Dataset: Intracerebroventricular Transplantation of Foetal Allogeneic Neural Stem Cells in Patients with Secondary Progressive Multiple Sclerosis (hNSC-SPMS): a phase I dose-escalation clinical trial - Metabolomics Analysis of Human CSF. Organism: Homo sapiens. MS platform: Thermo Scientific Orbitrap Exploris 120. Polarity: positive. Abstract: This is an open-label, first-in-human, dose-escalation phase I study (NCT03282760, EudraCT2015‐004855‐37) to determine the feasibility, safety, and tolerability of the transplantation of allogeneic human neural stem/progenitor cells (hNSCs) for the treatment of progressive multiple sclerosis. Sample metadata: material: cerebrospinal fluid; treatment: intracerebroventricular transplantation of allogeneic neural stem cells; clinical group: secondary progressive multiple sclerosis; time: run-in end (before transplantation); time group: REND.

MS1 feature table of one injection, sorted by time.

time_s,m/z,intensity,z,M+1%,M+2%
54,129.052,2.3e5,-,-,-
54,290.978,2.0e5,-,-,-
54,241.155,2.0e5,-,-,-
54,283.263,2.0e5,-,-,-
54,139.003,1.8e5,-,-,-
54,291.988,1.7e5,-,-,-
54,389.112,1.5e5,-,-,-
54,224.063,1.3e5,-,-,-
54,275.009,1.2e5,-,-,-
54,520.139,1.2e5,-,-,-
54,193.097,1.1e5,-,-,-
54,137.524,9.9e4,-,-,-
54,291.082,9.6e4,-,-,-
54,303.253,9.1e4,-,-,-
54,201.956,8.7e4,-,-,-
54,224.128,8.6e4,-,-,-
54,225.060,8.5e4,-,-,-
54,174.034,7.8e4,-,-,-
54,291.951,7.7e4,-,-,-
54,495.931,6.7e4,-,-,-
54,107.040,6.6e4,-,-,-
54,459.955,6.5e4,-,-,-
54,205.987,6.4e4,-,-,-
54,133.050,5.8e4,-,-,-
54,281.922,5.6e4,-,-,-
54,112.040,5.1e4,-,-,-
55,84.045,5.3e5,-,-,-
55,236.998,5.1e5,1,7,-
55,250.038,4.7e5,-,-,-
55,391.111,3.9e5,-,-,-
55,178.099,3.8e5,-,-,-
55,297.082,3.4e5,-,-,-
55,140.987,2.8e5,-,-,-
55,113.035,2.3e5,-,-,-
55,219.966,2.2e5,-,-,-
55,137.988,1.6e5,-,-,-
55,245.077,1.4e5,-,-,-
55,297.242,1.2e5,-,-,-
55,117.055,1.0e5,-,-,-
55,115.039,9.7e4,-,-,-
55,98.060,8.2e4,-,-,-
55,90.055,8.0e4,-,-,-
55,202.029,6.4e4,-,-,-
55,365.194,6.0e4,-,-,-
55,282.279,5.2e4,-,-,-
55,199.084,6.6e5,-,-,-
55,165.055,6.4e5,1,7,-
55,119.086,4.4e5,-,-,-
55,127.039,4.1e5,-,-,-
55,121.065,3.5e5,1,12,-
55,359.316,2.9e5,-,-,-
55,96.045,2.3e5,-,-,-
55,268.104,2.2e5,-,-,-
55,184.058,1.8e5,-,-,-
55,128.071,1.5e5,-,-,-
55,136.076,1.2e5,-,-,-
55,135.003,1.1e5,-,-,-
55,126.055,1.1e5,-,-,-
55,99.044,8.8e4,-,-,-
55,76.039,5.5e4,-,-,-
55,120.066,4.9e4,-,-,-
55,74.096,7.4e5,-,-,-
55,313.274,6.8e5,-,-,-
55,261.058,2.6e5,-,-,-
55,162.076,2.1e5,-,-,-
55,255.232,1.9e5,-,-,-
55,171.113,1.4e5,-,-,-
55,132.066,1.2e5,-,-,-
55,99.014,1.2e5,-,-,-
55,341.305,8.9e4,-,-,-
55,86.060,7.0e4,-,-,-
55,88.023,6.1e4,-,-,-
55,87.044,5.4e4,-,-,-
55,186.009,5.0e4,-,-,-
56,181.053,3.3e5,-,-,-
56,271.227,3.3e5,-,-,-
56,154.047,1.4e5,-,-,-
56,114.055,1.4e5,-,-,-
56,447.117,1.3e5,-,-,-
56,108.518,1.1e5,-,-,-
56,537.150,8.1e4,-,-,-
56,205.064,1.4e5,-,-,-
56,327.080,9.7e4,-,-,-
56,229.032,5.9e4,-,-,-
56,170.982,1.2e5,-,-,-
56,299.079,5.4e4,-,-,-
56,191.055,5.0e4,-,-,-
56,100.510,7.6e5,-,-,-
56,126.972,1.6e5,-,-,-
57,190.988,2.2e5,-,-,-
57,305.098,1.6e5,1,16,-
57,142.966,1.1e5,-,-,-
57,448.291,1.0e5,1,31,-
57,136.062,7.4e4,-,-,-
57,261.131,4.9e4,-,-,-
57,372.100,4.4e5,-,-,-
57,90.008,7.4e4,-,-,-
57,629.196,7.0e4,-,-,-
57,668.177,5.8e4,-,-,-
58,369.352,6.4e4,-,-,-
58,595.137,6.4e4,-,-,-
58,314.277,1.5e5,-,-,-
58,173.980,8.4e4,-,-,-
58,273.097,8.0e4,-,-,-
58,71.029,6.6e4,-,-,-
59,341.269,7.6e4,-,-,-
59,464.130,3.0e5,-,-,-
59,99.014,1.5e5,-,-,-
59,214.004,9.8e4,-,-,-
59,360.319,7.2e4,-,-,-
59,155.003,5.9e4,-,-,-
60,133.105,5.6e5,1,3,-
60,120.081,2.5e5,1,10,-
61,485.812,6.9e4,-,-,-
61,554.176,1.7e5,-,-,-
62,110.522,6.3e4,-,-,-
62,465.127,1.9e5,-,-,-
62,355.070,1.2e5,-,-,-
62,90.008,7.0e4,-,-,-
63,467.801,6.8e4,-,-,-
63,203.972,7.5e4,-,-,-
63,244.998,1.4e5,-,-,-
63,174.082,6.0e4,-,-,-
63,630.192,5.1e4,-,-,-
63,129.066,8.7e4,-,-,-
63,480.157,7.8e4,-,-,-
63,221.982,7.2e4,-,-,-
64,151.097,1.9e5,-,-,-
64,445.120,5.5e5,-,-,-
64,153.066,2.2e5,1,9,-
64,218.139,8.2e4,-,-,-
64,110.522,6.1e4,-,-,-
64,90.008,7.3e4,-,-,-
65,99.014,2.0e5,-,-,-
65,131.974,1.1e5,-,-,-
66,98.014,2.1e5,-,-,-
66,101.509,1.1e5,-,-,-
66,110.522,7.1e4,-,-,-
67,99.014,1.6e5,-,-,-
67,250.991,9.4e4,-,-,-
67,90.008,6.6e4,-,-,-
67,217.957,3.4e5,-,-,-
67,209.964,1.3e5,-,-,-
67,189.962,1.1e5,-,-,-
67,167.055,1.9e5,-,-,-
67,194.042,7.0e4,-,-,-
67,466.127,5.8e4,-,-,-
67,230.988,5.1e4,-,-,-
67,204.985,1.5e5,-,-,-
67,207.972,7.5e4,-,-,-
67,233.980,6.7e4,-,-,-
67,91.028,6.6e4,-,-,-
68,204.027,1.1e5,-,-,-
68,250.051,4.6e4,-,-,-
68,176.032,5.2e4,-,-,-
68,404.236,8.5e5,-,-,-
68,343.212,2.7e5,-,-,-
68,91.006,1.9e5,-,-,-
68,149.045,1.0e5,-,-,-
69,73.532,1.4e5,-,-,-
69,230.985,6.1e4,-,-,-
69,90.507,3.8e5,-,-,-
69,116.053,2.4e5,-,-,-
69,90.009,8.8e4,-,-,-
69,101.012,5.3e4,-,-,-
70,299.062,8.8e4,-,-,-
70,555.176,7.8e4,-,-,-
71,99.014,1.4e5,-,-,-
71,110.522,5.2e4,-,-,-
71,81.521,3.6e5,-,-,-
71,155.003,5.9e4,-,-,-
73,216.069,7.2e4,-,-,-
73,147.055,1.3e5,-,-,-
74,556.173,4.7e4,-,-,-
74,110.522,5.8e4,-,-,-
75,100.011,6.7e5,-,-,-
75,99.014,1.4e5,-,-,-
75,117.055,1.1e5,-,-,-
76,521.136,7.1e4,-,-,-
77,143.040,8.1e4,-,-,-
77,101.060,6.2e4,-,-,-
77,237.221,6.4e4,-,-,-
77,110.522,5.5e4,-,-,-
78,99.014,1.8e5,-,-,-
79,78.999,4.9e4,-,-,-
80,90.008,7.7e4,-,-,-
80,99.014,1.6e5,-,-,-
80,99.531,1.4e5,-,-,-
80,239.237,8.7e4,-,-,-
80,120.024,5.7e4,-,-,-
80,113.528,4.7e4,-,-,-
81,367.150,9.2e4,-,-,-
81,84.081,1.1e5,-,-,-
81,298.082,6.5e4,-,-,-
82,100.014,1.2e5,-,-,-
82,148.019,4.9e4,-,-,-
83,130.008,7.4e4,-,-,-
83,110.522,5.5e4,-,-,-
83,262.092,8.3e4,-,-,-
83,154.967,6.1e4,-,-,-
84,99.014,1.4e5,-,-,-
84,79.018,2.3e5,-,-,-
84,182.985,3.3e5,-,-,-
84,87.081,2.1e5,-,-,-
84,70.013,1.6e5,-,-,-
84,101.096,1.2e5,-,-,-
84,90.008,7.8e4,-,-,-
85,176.013,8.5e4,-,-,-
85,158.003,3.7e5,-,-,-
85,178.991,5.2e4,-,-,-
85,223.988,2.2e5,-,-,-
85,281.248,8.3e4,-,-,-
86,110.522,5.9e4,-,-,-
86,87.004,1.6e5,-,-,-
86,362.226,5.5e4,-,-,-
86,173.081,4.7e4,-,-,-
87,125.986,7.0e4,-,-,-
87,374.098,6.0e4,-,-,-
88,83.536,8.8e4,-,-,-
88,120.081,4.0e5,1,9,-
89,99.014,1.5e5,-,-,-
90,391.091,9.5e4,-,-,-
90,90.008,7.1e4,-,-,-
90,146.053,6.1e4,-,-,-
90,101.060,4.7e4,-,-,-
90,236.939,6.1e4,-,-,-
91,110.522,4.6e4,-,-,-
92,130.967,3.8e5,-,-,-
92,292.376,1.7e5,2,18,-
92,246.370,4.8e4,-,-,-
92,176.972,6.7e5,-,-,-
92,171.993,5.3e5,1,6,-
92,148.977,3.9e5,-,-,-
92,303.884,2.0e5,-,-,-
92,114.972,1.9e5,-,-,-
92,275.889,1.4e5,-,-,-
92,266.884,1.1e5,-,-,-
92,255.376,1.1e5,-,-,-
92,119.528,7.4e4,-,-,-
92,259.402,6.2e4,-,-,-
92,177.967,5.4e4,-,-,-
92,120.089,4.6e4,-,-,-
93,91.505,1.4e5,-,-,-
94,100.076,7.1e5,1,4,-
94,122.058,4.8e4,-,-,-
94,110.522,4.7e4,-,-,-
95,156.966,1.8e5,-,-,-
96,99.014,1.3e5,-,-,-
96,90.009,7.1e4,-,-,-
97,99.014,1.3e5,-,-,-
98,159.965,1.1e5,-,-,-
98,156.042,4.8e4,-,-,-
99,99.014,1.3e5,-,-,-
100,125.071,1.0e5,-,-,-
100,110.522,6.2e4,-,-,-
101,103.039,1.6e5,-,-,-
101,200.972,1.8e5,-,-,-
101,99.014,1.1e5,-,-,-
101,215.016,5.0e4,-,-,-
102,184.961,7.2e4,-,-,-
103,194.118,1.5e5,-,-,-
103,110.522,5.1e4,-,-,-
103,99.014,1.2e5,-,-,-
103,240.181,9.4e4,-,-,-
104,247.167,1.2e5,-,-,-
104,406.097,6.8e4,-,-,-
104,252.073,1.7e5,-,-,-
104,204.967,1.5e5,-,-,-
104,220.118,1.4e5,-,-,-
104,166.084,9.6e4,-,-,-
104,173.078,8.0e4,-,-,-
104,233.100,7.8e4,-,-,-
104,144.102,7.3e4,-,-,-
105,199.988,3.8e5,-,-,-
105,227.983,6.6e4,-,-,-
105,232.154,2.5e5,-,-,-
105,219.107,3.8e5,-,-,-
105,277.126,3.7e5,-,-,-
105,166.086,9.4e4,-,-,-
106,173.128,3.9e5,-,-,-
106,155.118,2.6e5,-,-,-
106,247.115,1.7e5,-,-,-
106,195.110,1.0e5,-,-,-
106,247.129,2.0e5,-,-,-
106,229.155,8.2e4,-,-,-
106,174.112,5.5e4,-,-,-
106,703.357,2.2e5,-,-,-
106,314.092,1.2e5,-,-,-
106,169.097,8.2e4,-,-,-
106,90.008,7.5e4,-,-,-
106,275.110,2.6e5,-,-,-
106,277.105,1.7e5,-,-,-
106,321.152,1.7e5,-,-,-
106,146.118,1.2e5,-,-,-
106,133.086,9.1e4,-,-,-
106,259.014,7.0e4,-,-,-
106,316.197,5.7e4,-,-,-
107,137.096,7.2e5,-,-,-
107,155.107,6.2e5,-,-,-
107,173.130,4.4e5,-,-,-
107,187.094,3.4e5,-,-,-
107,149.956,3.1e5,-,-,-
107,152.107,2.7e5,-,-,-
107,299.258,2.1e5,-,-,-
107,136.112,1.7e5,-,-,-
107,201.073,1.6e5,-,-,-
107,159.092,1.6e5,-,-,-
107,755.089,1.5e5,-,-,-
107,405.239,1.3e5,-,-,-
107,796.543,1.2e5,-,-,-
107,110.522,9.4e4,-,-,-
107,229.105,7.0e4,-,-,-
107,129.055,6.6e4,-,-,-
107,257.147,6.1e4,-,-,-
107,101.060,5.9e4,-,-,-
107,140.068,4.1e5,-,-,-
107,880.436,3.2e5,-,-,-
107,291.141,2.4e5,-,-,-
107,190.979,1.7e5,-,-,-
107,215.089,1.7e5,-,-,-
107,121.966,1.7e5,-,-,-
107,149.953,1.2e5,-,-,-
107,667.177,1.0e5,-,-,-
107,195.993,1.0e5,-,-,-
107,269.138,9.2e4,-,-,-
107,103.956,8.5e4,-,-,-
107,213.123,7.9e4,-,-,-
107,119.090,7.4e4,-,-,-
107,167.963,7.3e4,-,-,-
107,213.076,7.1e4,-,-,-
107,210.111,6.9e4,-,-,-
107,595.156,6.7e4,-,-,-
107,127.075,6.6e4,-,-,-
107,113.071,6.5e4,-,-,-
107,117.960,6.1e4,-,-,-
107,83.086,6.0e4,-,-,-
107,113.060,5.9e4,-,-,-
107,235.206,5.6e4,-,-,-
107,156.066,5.6e4,-,-,-
107,116.962,5.2e4,-,-,-
107,536.166,5.0e4,-,-,-
107,174.029,4.6e4,-,-,-
107,195.113,7.7e5,-,-,-
107,169.134,5.9e5,-,-,-
107,329.160,5.2e5,1,19,-
107,328.233,4.5e5,-,-,-
107,113.964,4.5e5,-,-,-
107,154.990,3.1e5,-,-,-
107,361.222,2.5e5,-,-,-
107,244.154,2.4e5,-,-,-
107,102.055,2.3e5,-,-,-
107,114.074,1.9e5,-,-,-
107,171.149,1.8e5,-,-,-
107,269.211,1.6e5,-,-,-
107,182.069,1.5e5,-,-,-
107,203.054,1.5e5,-,-,-
107,209.165,1.5e5,-,-,-
107,83.060,1.3e5,-,-,-
107,253.216,1.2e5,-,-,-
107,115.076,1.2e5,-,-,-
107,123.965,1.1e5,-,-,-
107,156.991,1.1e5,-,-,-
107,84.081,9.9e4,-,-,-
107,163.034,9.8e4,-,-,-
107,124.039,8.4e4,-,-,-
107,151.950,8.0e4,-,-,-
107,272.230,7.8e4,-,-,-
107,88.076,6.9e4,-,-,-
107,170.469,6.8e4,-,-,-
107,80.049,6.6e4,-,-,-
107,168.102,5.9e4,-,-,-
107,365.194,5.5e4,-,-,-
107,142.086,5.4e4,-,-,-
107,441.189,5.2e4,-,-,-
107,131.904,4.9e4,-,-,-
107,158.096,5.1e5,-,-,-
107,197.128,2.5e5,-,-,-
107,232.064,2.4e5,-,-,-
107,319.136,2.4e5,-,-,-
107,115.964,1.6e5,-,-,-
107,295.129,1.6e5,-,-,-
107,303.999,1.5e5,-,-,-
107,192.976,8.2e4,-,-,-
107,152.071,7.2e4,-,-,-
107,158.986,5.0e4,-,-,-
107,411.094,4.7e4,-,-,-
108,183.099,8.0e5,-,-,-
108,143.107,2.2e5,-,-,-
108,201.110,1.4e5,-,-,-
108,160.097,7.8e4,-,-,-
108,187.096,6.0e4,-,-,-
108,112.520,5.7e4,-,-,-
108,141.091,4.9e4,-,-,-
108,246.170,8.2e5,-,-,-
108,209.138,6.8e5,-,-,-
108,157.084,4.5e5,-,-,-
108,225.110,1.7e5,-,-,-
108,150.128,1.5e5,-,-,-
108,167.107,5.4e4,-,-,-
108,245.100,6.0e5,-,-,-
